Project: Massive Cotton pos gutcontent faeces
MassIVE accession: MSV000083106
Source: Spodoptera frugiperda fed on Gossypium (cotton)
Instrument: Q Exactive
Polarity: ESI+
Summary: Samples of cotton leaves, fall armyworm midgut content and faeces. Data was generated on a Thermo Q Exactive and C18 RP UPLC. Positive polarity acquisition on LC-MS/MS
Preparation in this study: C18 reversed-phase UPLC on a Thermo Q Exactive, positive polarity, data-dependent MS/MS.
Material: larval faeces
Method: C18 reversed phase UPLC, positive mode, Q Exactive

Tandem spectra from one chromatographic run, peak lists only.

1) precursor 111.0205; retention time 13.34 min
MZ = 56.966 79.000 87.005 88.005 97.010
Rel. Int. = 3 27 4 100 8

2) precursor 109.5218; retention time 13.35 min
MZ = 72.938 74.998 77.002 77.999 87.005
Rel. Int. = 3 2 2 100 91

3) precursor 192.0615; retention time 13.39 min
MZ = 68.983 72.045 78.985 82.014 86.993 96.996 100.025 110.009 118.984 123.965 128.019 141.959 146.030 150.022 151.035 168.998 169.034
Rel. Int. = 5 3 2 6 3 11 9 32 3 6 100 2 13 4 17 2 3

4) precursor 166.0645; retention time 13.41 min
MZ = 83.930 84.012 101.051 102.022 115.964 120.032 124.957 125.038 141.152 142.967
Rel. Int. = 6 17 3 45 9 8 4 5 3 100

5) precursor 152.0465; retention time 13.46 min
MZ = 69.994 79.000 79.018 88.005 91.009 97.010 100.014 111.021 115.964 116.972 129.020 133.975 138.980
Rel. Int. = 2 22 9 100 4 12 9 59 13 2 2 9 10

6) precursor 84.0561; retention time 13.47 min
MZ = 56.050 57.053 84.056
Rel. Int. = 100 8 95

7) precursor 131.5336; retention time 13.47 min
MZ = 50.965 75.106 79.000 79.018 83.984 88.005 97.010 111.020 115.964
Rel. Int. = 3 3 40 5 3 100 11 5 16

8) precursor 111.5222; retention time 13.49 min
MZ = 70.066 79.000 79.997 88.005 89.003 97.010 98.008
Rel. Int. = 2 19 16 100 54 14 6

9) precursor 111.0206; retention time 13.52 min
MZ = 77.999 79.000 87.005 88.005 97.010
Rel. Int. = 2 35 4 100 10

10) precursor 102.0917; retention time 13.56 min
MZ = 56.966 60.045 70.013 79.018
Rel. Int. = 21 100 13 7

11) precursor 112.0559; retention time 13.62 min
MZ = 79.997 80.035 88.005 89.003 89.040 98.008
Rel. Int. = 19 5 2 100 3 11

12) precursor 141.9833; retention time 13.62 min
MZ = 59.931 100.957 118.968 131.019 141.983
Rel. Int. = 7 17 100 4 16

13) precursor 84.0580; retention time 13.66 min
MZ = 56.050 84.056
Rel. Int. = 100 99

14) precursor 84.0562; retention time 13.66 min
MZ = 56.050 84.056
Rel. Int. = 80 100

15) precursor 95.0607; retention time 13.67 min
MZ = 62.025 63.023 67.055 71.030 72.029 81.034 83.038
Rel. Int. = 5 33 3 11 100 3 4

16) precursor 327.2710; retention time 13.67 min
MZ = 53.956 71.102 77.006 95.016 98.985 118.032 134.955 147.821 160.181 243.144 262.712 327.271
Rel. Int. = 6 6 56 86 8 13 7 6 7 6 6 100

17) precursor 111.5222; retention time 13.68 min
MZ = 79.000 79.997 80.035 88.005 89.002 91.006 97.010 98.007
Rel. Int. = 22 11 2 100 61 4 9 7

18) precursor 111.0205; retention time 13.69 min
MZ = 78.000 79.000 87.005 88.005 91.006 97.010
Rel. Int. = 4 31 4 100 2 9

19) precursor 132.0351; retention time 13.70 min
MZ = 61.961 65.098 69.902 69.994 79.000 79.997 88.005 89.002 91.009 97.010 98.008 100.014 111.021 112.018 115.964 116.972 117.960
Rel. Int. = 2 2 2 2 18 12 100 82 2 18 6 4 13 10 13 3 8

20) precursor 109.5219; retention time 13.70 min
MZ = 68.994 72.938 77.002 77.999 86.007 87.005
Rel. Int. = 3 2 3 100 4 94

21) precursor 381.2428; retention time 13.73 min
MZ = 97.060 137.060 215.037 251.046 302.233 319.226 348.265 381.242
Rel. Int. = 6 10 5 5 5 6 12 100

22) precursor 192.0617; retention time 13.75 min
MZ = 68.983 72.045 78.985 82.014 86.993 96.996 100.025 105.004 110.009 118.984 123.965 128.020 146.030 146.980 150.022 151.025 151.035 169.035
Rel. Int. = 4 6 3 6 5 12 7 2 32 4 7 100 10 2 5 3 17 3

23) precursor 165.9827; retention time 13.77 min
MZ = 84.012 102.022 115.964 120.033 121.987 124.957 124.978 125.038 142.967 149.952 165.983
Rel. Int. = 13 37 4 8 4 5 3 6 100 3 18

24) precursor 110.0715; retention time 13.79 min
MZ = 68.994 72.938 77.999 87.005 110.072
Rel. Int. = 2 3 100 88 6

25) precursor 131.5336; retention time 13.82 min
MZ = 77.990 79.000 88.005 97.010 100.014 103.970 107.988 111.020 115.964 116.972 118.928 129.952
Rel. Int. = 3 23 100 11 3 3 3 3 14 4 3 3

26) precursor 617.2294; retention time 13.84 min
MZ = 109.140 135.907 144.981 192.039 203.106 219.066 219.077 246.959 264.969 282.979 300.991 317.179 357.017 376.325 391.215 417.106 438.519 617.231
Rel. Int. = 3 4 5 4 4 4 4 4 15 25 5 34 5 4 5 4 5 100

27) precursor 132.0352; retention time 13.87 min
MZ = 55.898 79.000 79.018 79.997 85.990 88.005 89.003 91.009 97.010 98.008 100.014 107.902 111.021 112.018 115.964 117.960
Rel. Int. = 2 17 6 10 2 100 68 3 15 6 8 3 13 5 13 11

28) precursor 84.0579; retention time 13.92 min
MZ = 56.050 57.034 80.079 84.056
Rel. Int. = 94 11 9 100

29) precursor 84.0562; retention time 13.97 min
MZ = 56.050 56.923 68.938 84.056
Rel. Int. = 100 7 6 89

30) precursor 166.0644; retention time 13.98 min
MZ = 83.930 84.012 102.022 115.964 120.033 124.957 125.038 137.014 142.967 143.048
Rel. Int. = 6 17 32 8 9 6 5 4 100 4

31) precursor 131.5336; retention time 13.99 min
MZ = 79.000 79.019 88.005 97.010 100.014 111.021 115.964 116.972 126.158
Rel. Int. = 20 4 100 9 4 7 14 3 3

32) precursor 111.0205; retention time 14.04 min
MZ = 77.999 79.000 88.005 97.010
Rel. Int. = 5 23 100 8

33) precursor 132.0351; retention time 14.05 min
MZ = 79.000 79.019 79.997 88.005 89.003 97.010 98.008 100.014 111.021 112.018 115.964 116.972 117.960
Rel. Int. = 14 3 7 100 72 16 9 6 12 6 12 2 9

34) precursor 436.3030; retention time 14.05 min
MZ = 50.920 61.072 99.962 128.032 149.832 177.827 179.796 261.990 400.281 418.293 436.303
Rel. Int. = 3 4 3 10 3 4 4 4 8 42 100

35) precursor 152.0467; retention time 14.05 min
MZ = 69.994 79.000 79.018 88.005 91.009 97.010 100.014 111.021 115.964 116.972 133.975 138.980
Rel. Int. = 4 23 6 100 4 13 8 60 13 2 9 10

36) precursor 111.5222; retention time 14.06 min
MZ = 79.000 79.997 88.005 89.003 91.006 97.010 98.008 98.962 100.012 101.012
Rel. Int. = 17 12 100 54 2 12 10 2 4 2

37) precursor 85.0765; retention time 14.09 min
MZ = 58.066 61.005 68.050 74.035 85.077
Rel. Int. = 11 3 10 3 100

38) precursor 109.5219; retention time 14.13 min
MZ = 72.938 74.998 77.002 77.999 87.005 89.009 96.010
Rel. Int. = 2 3 3 100 92 3 2

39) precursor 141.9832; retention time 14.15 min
MZ = 55.974 59.931 75.926 100.957 110.040 118.968 124.023 141.983
Rel. Int. = 4 12 4 9 4 100 4 15

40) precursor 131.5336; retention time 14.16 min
MZ = 66.984 75.918 79.000 88.005 88.107 97.010 111.021 115.965
Rel. Int. = 3 3 34 100 3 10 8 9

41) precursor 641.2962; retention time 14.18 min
MZ = 237.139 238.147 239.154 402.216 489.229 493.222 495.273 505.260 508.246 521.257 522.258 525.249 549.247 553.280 554.288 581.277 609.270 641.297
Rel. Int. = 6 7 14 5 6 13 9 26 9 9 7 9 16 17 31 100 80 96

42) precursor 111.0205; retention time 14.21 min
MZ = 79.000 88.005 97.010 106.926
Rel. Int. = 35 100 12 3

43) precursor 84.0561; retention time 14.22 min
MZ = 56.050 57.053 64.046 84.056
Rel. Int. = 100 12 8 80

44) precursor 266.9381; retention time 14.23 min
MZ = 95.086 97.102 98.985 109.101 116.968 180.118 185.129 189.124 194.134 202.895 203.139 212.144 220.906 221.070 226.155 231.116
Rel. Int. = 3 2 6 2 3 2 25 2 100 6 96 10 9 2 10 2

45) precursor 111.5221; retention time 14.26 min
MZ = 70.066 79.000 79.997 88.005 89.002 91.006 97.010 98.008
Rel. Int. = 3 20 15 100 60 5 13 10

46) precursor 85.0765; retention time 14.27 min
MZ = 58.066 59.038 68.050 85.077
Rel. Int. = 13 5 10 100

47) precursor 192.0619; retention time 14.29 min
MZ = 71.061 72.045 78.985 82.014 86.993 93.997 96.996 100.025 110.009 118.984 120.011 123.964 128.019 141.960 146.030 150.021 151.035 168.997
Rel. Int. = 3 8 5 5 3 2 17 8 34 4 2 7 100 2 12 7 22 2

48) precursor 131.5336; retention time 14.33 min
MZ = 51.034 79.000 88.005 97.010 111.020 115.964
Rel. Int. = 2 29 100 8 7 21

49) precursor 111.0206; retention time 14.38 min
MZ = 77.999 79.000 88.005 97.010 98.962
Rel. Int. = 3 35 100 5 3

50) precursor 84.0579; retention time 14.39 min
MZ = 53.998 56.050 57.054 70.924 82.114 84.056
Rel. Int. = 5 100 19 6 5 89

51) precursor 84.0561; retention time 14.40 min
MZ = 56.050 57.054 81.889 84.056
Rel. Int. = 100 8 9 95

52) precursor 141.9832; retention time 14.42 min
MZ = 59.931 100.957 102.132 118.968 130.165 141.983
Rel. Int. = 5 14 5 100 5 18

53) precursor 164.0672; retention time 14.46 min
MZ = 82.014 100.025 113.964 118.035 123.041 140.973 141.051 146.063
Rel. Int. = 50 100 3 26 20 2 10 7

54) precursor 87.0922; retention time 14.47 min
MZ = 55.976 70.066 87.092
Rel. Int. = 3 50 100

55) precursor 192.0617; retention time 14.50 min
MZ = 61.093 68.983 72.045 78.985 82.014 84.939 86.876 96.996 100.025 110.009 123.965 128.019 146.030 150.022 151.035 157.847 168.971 169.035
Rel. Int. = 2 3 12 3 8 3 2 19 7 39 9 100 10 9 22 2 2 4

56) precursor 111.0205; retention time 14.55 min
MZ = 77.999 79.000 80.893 88.005 97.010
Rel. Int. = 4 31 3 100 7

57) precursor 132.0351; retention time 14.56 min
MZ = 55.972 79.000 79.018 79.997 88.005 89.003 91.009 97.010 98.008 100.014 102.034 111.021 112.018 115.964 116.972 117.960 118.968
Rel. Int. = 2 13 3 11 100 78 4 15 9 10 2 11 5 15 4 7 3

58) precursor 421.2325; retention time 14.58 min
MZ = 55.058 86.097 87.101 146.982 176.940 203.044 211.168 221.054 306.034 321.143 321.210 337.183 339.220 355.195 416.016 418.394 421.232
Rel. Int. = 3 14 3 19 3 7 3 8 3 29 6 6 3 5 3 4 100

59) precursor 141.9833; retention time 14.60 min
MZ = 59.931 80.026 100.957 103.979 107.908 118.856 118.968 141.984
Rel. Int. = 6 4 14 5 5 5 100 23

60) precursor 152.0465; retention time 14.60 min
MZ = 69.994 79.000 79.018 88.005 91.009 97.010 100.014 111.021 115.964 133.975 138.980
Rel. Int. = 3 19 3 100 3 14 8 67 12 8 9

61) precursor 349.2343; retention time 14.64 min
MZ = 82.952 90.971 179.143 204.807 244.961 262.207 267.919 349.235
Rel. Int. = 4 3 15 4 5 3 4 100

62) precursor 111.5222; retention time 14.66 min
MZ = 54.980 57.067 79.000 79.997 88.005 89.003 91.006 97.010 98.008
Rel. Int. = 2 2 13 15 100 64 5 11 5

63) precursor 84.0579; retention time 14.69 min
MZ = 56.050 57.053 78.918 84.056
Rel. Int. = 100 23 5 86

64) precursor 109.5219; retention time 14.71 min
MZ = 68.994 72.938 74.998 77.999 87.005 96.010
Rel. Int. = 2 4 2 100 86 2

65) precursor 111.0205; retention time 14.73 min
MZ = 70.066 77.999 79.000 88.005 93.003 97.010
Rel. Int. = 3 4 25 100 3 7

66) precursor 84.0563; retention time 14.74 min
MZ = 56.050 57.054 72.056 84.056
Rel. Int. = 100 26 5 91

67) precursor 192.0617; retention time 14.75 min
MZ = 68.983 72.045 78.985 82.014 86.993 96.996 100.025 110.009 118.984 123.965 128.019 139.939 146.030 150.022 151.024 151.035 151.041 169.035
Rel. Int. = 4 15 8 10 3 25 8 35 7 6 100 3 14 9 3 22 4 7

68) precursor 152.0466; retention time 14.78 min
MZ = 69.994 79.000 79.018 88.005 91.009 97.010 100.014 111.021 115.964 116.972 133.975 138.980
Rel. Int. = 3 22 3 100 3 15 9 68 14 2 9 10

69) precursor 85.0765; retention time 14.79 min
MZ = 58.066 68.050 72.881 85.077
Rel. Int. = 12 15 2 100

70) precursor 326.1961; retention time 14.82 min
MZ = 121.014 137.009 153.003 155.019 171.014 194.030 219.087 221.102 233.899 237.097 243.885 244.118 260.112 261.895 284.910 285.170 303.181 326.197
Rel. Int. = 6 21 42 15 65 4 20 23 3 54 3 3 5 11 4 19 100 5

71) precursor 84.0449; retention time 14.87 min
MZ = 56.050 57.054 84.045
Rel. Int. = 15 5 100

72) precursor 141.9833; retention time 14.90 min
MZ = 59.931 100.957 118.968 141.983
Rel. Int. = 15 9 100 26

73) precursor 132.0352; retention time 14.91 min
MZ = 79.000 79.997 88.005 89.003 91.009 97.010 98.008 100.014 111.021 112.018 115.964 116.972 117.960
Rel. Int. = 19 15 100 56 4 12 11 7 12 7 12 6 10

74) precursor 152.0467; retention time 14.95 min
MZ = 69.994 79.000 88.005 91.009 97.010 100.014 111.021 115.964 116.972 133.975 138.980
Rel. Int. = 4 23 100 3 14 8 67 13 2 9 10
